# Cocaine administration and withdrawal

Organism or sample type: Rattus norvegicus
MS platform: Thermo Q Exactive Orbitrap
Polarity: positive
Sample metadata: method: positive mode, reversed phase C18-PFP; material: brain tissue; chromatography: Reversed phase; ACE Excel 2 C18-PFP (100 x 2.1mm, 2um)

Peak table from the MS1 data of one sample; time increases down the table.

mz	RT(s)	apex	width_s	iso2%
490.4	342	3.1e4	4	-
389.3	343	3.7e4	6	-
797.7	343	3.1e4	5	-
361.3	343	4.0e4	4	-
389.6	344	3.8e4	2	-
308.2	344	3.2e4	5	-
440.2	344	2.7e4	4	-
798.4	344	2.5e4	3	-
315.2	345	5.0e4	3	-
324.2	345	2.8e4	2	-
363.3	345	2.6e4	4	-
301.2	345	2.5e4	10	-
300.3	346	7.1e4	3	-
332.1	346	4.5e4	4	-
95.8	347	3.7e4	5	-
268.8	347	3.5e4	5	-
313.2	347	2.9e4	32	-
239.2	347	2.9e4	17	-
274.3	347	2.7e4	13	-
195.1	347	2.5e4	18	-
375.1	348	4.4e4	3	-
598.6	348	3.2e4	3	-
582.0	348	4.1e4	3	-
846.4	348	3.5e4	15	-
129.2	348	3.2e4	23	-
466.7	348	2.8e4	6	-
634.4	348	2.5e4	2	-
408.2	349	4.1e4	3	-
598.1	349	3.3e4	4	-
632.4	349	3.2e4	9	-
284.3	349	2.6e4	4	-
416.8	349	5.2e4	2	-
897.9	349	4.4e4	8	-
405.6	349	3.8e4	5	-
793.3	349	3.5e4	2	-
597.2	349	2.5e4	4	-
815.7	350	5.2e4	3	-
372.3	350	5.1e4	5	-
882.8	350	3.3e4	6	-
648.3	350	3.3e4	2	-
507.1	350	2.8e4	3	-
860.5	350	2.7e4	3	-
856.1	350	2.6e4	3	-
903.7	350	5.3e4	6	-
607.7	350	4.3e4	5	-
592.4	350	3.2e4	7	-
612.5	350	3.0e4	10	-
390.5	351	8.9e4	2	-
368.7	351	8.8e4	5	-
610.3	351	8.5e4	10	-
621.2	351	7.5e4	2	-
609.4	351	5.7e4	7	-
877.7	351	4.8e4	7	-
623.3	351	4.3e4	2	-
593.5	351	4.1e4	4	-
372.9	351	3.8e4	3	-
884.8	351	3.6e4	4	-
493.0	351	3.2e4	4	-
660.3	351	3.2e4	5	-
619.4	351	3.0e4	3	-
650.4	351	3.0e4	4	-
777.5	351	2.9e4	2	-
708.9	351	2.9e4	8	-
407.4	351	2.9e4	4	-
620.3	351	2.6e4	4	-
879.7	351	2.6e4	6	-
589.4	351	2.5e4	5	-
913.5	351	2.4e4	6	-
739.1	351	1.1e5	3	-
608.4	351	8.8e4	30	-
591.4	351	5.0e4	6	-
283.1	351	4.5e4	3	-
648.7	351	4.1e4	8	-
642.0	351	4.0e4	4	-
603.4	351	3.3e4	3	-
709.6	351	2.9e4	6	-
380.8	351	2.6e4	2	-
618.3	351	2.5e4	5	-
740.0	352	8.4e4	2	-
393.4	352	7.7e4	3	-
358.6	352	3.0e4	3	-
433.1	352	2.6e4	5	-
855.6	352	2.5e4	8	-
784.1	352	2.5e4	2	-
742.2	352	2.4e4	5	-
880.8	352	4.6e4	1	-
387.2	353	2.6e4	2	-
288.5	354	3.3e4	8	-
282.5	355	4.1e4	5	-
288.8	355	3.8e4	5	-
775.1	355	2.4e4	2	-
453.3	355	9.4e4	5	-
409.0	356	7.8e4	3	-
882.5	356	5.8e4	3	-
440.3	356	5.1e4	5	-
728.3	356	4.2e4	3	-
510.3	356	3.7e4	5	-
467.3	356	3.1e4	5	-
787.7	356	2.6e4	3	-
508.9	356	2.6e4	3	-
512.1	356	2.5e4	5	-
526.3	356	2.4e4	7	-
495.2	356	9.7e4	2	-
483.9	356	8.5e4	3	-
888.9	356	4.9e4	2	-
510.9	356	3.5e4	4	-
429.9	356	3.0e4	2	-
887.8	356	2.9e4	4	-
577.4	356	2.7e4	3	-
959.4	356	2.4e4	2	-
934.8	356	1.0e5	1	-
185.2	356	9.2e4	9	-
153.2	356	8.6e4	3	-
611.7	356	8.1e4	3	-
459.2	356	6.7e4	2	-
801.5	356	5.9e4	4	-
819.1	356	5.5e4	3	-
484.2	356	5.5e4	5	-
942.7	356	4.9e4	3	-
496.8	356	4.9e4	2	-
795.3	356	4.5e4	3	-
881.8	356	4.0e4	13	-
712.4	356	3.2e4	3	-
893.2	356	3.1e4	3	-
422.2	356	2.9e4	3	-
876.7	356	2.9e4	6	-
408.0	356	2.6e4	2	-
927.7	356	2.5e4	1	-
955.2	356	2.4e4	9	-
891.1	357	8.6e4	2	-
681.2	357	4.9e4	4	-
494.5	357	4.7e4	5	-
800.5	357	4.2e4	4	-
483.3	357	4.1e4	3	-
852.7	357	3.0e4	5	-
801.9	357	9.9e4	3	-
818.6	357	8.4e4	4	-
799.7	357	4.3e4	3	-
422.6	357	3.8e4	3	-
943.3	357	3.6e4	3	-
728.9	357	2.9e4	3	-
941.9	357	2.8e4	2	-
635.6	357	2.4e4	3	-
409.5	358	1.1e5	3	-
439.5	358	8.1e4	4	-
530.5	358	3.7e4	5	-
796.4	358	3.3e4	3	-
531.4	358	2.6e4	7	-
946.8	358	2.6e4	4	-
702.9	358	2.6e4	5	-
865.1	358	2.4e4	5	-
439.9	358	8.8e4	4	-
426.2	358	7.9e4	4	-
528.6	358	6.7e4	4	-
529.7	358	6.0e4	3	-
416.7	358	4.2e4	3	-
817.6	358	3.1e4	6	-
729.4	358	2.8e4	5	-
468.1	358	2.7e4	7	-
888.3	358	2.4e4	4	-
503.2	358	9.7e4	2	-
505.2	358	8.8e4	2	-
507.6	358	8.1e4	2	-
438.2	358	4.4e4	3	-
408.3	358	3.9e4	5	-
509.4	358	3.1e4	2	-
605.3	358	3.0e4	4	-
433.2	358	2.7e4	10	-
633.4	358	2.4e4	4	-
507.3	359	8.0e4	2	-
428.2	359	4.5e4	3	-
527.2	359	4.2e4	2	-
450.3	359	4.1e4	11	-
508.3	359	3.6e4	3	-
689.9	359	3.5e4	5	-
650.2	359	2.9e4	5	-
100.3	359	2.6e4	2	-
95.7	359	2.6e4	3	-
119.1	359	2.4e4	2	-
306.1	359	2.4e4	5	-
761.1	359	2.8e4	8	-
427.3	359	2.5e4	9	-
648.3	360	2.5e4	4	-
437.2	360	2.4e4	3	-
205.7	360	5.0e4	3	-
318.8	360	3.3e4	9	-
222.4	360	2.4e4	6	-
203.1	361	7.7e4	6	-
300.9	361	5.6e4	3	-
274.1	361	4.7e4	8	-
287.6	361	3.6e4	4	-
538.2	361	3.3e4	3	-
316.9	361	3.2e4	6	-
320.2	361	3.1e4	3	-
302.3	361	2.9e4	8	-
535.7	361	2.7e4	3	-
179.1	361	2.6e4	8	-
289.9	361	2.5e4	5	-
688.5	361	2.5e4	2	-
466.9	361	2.4e4	3	-
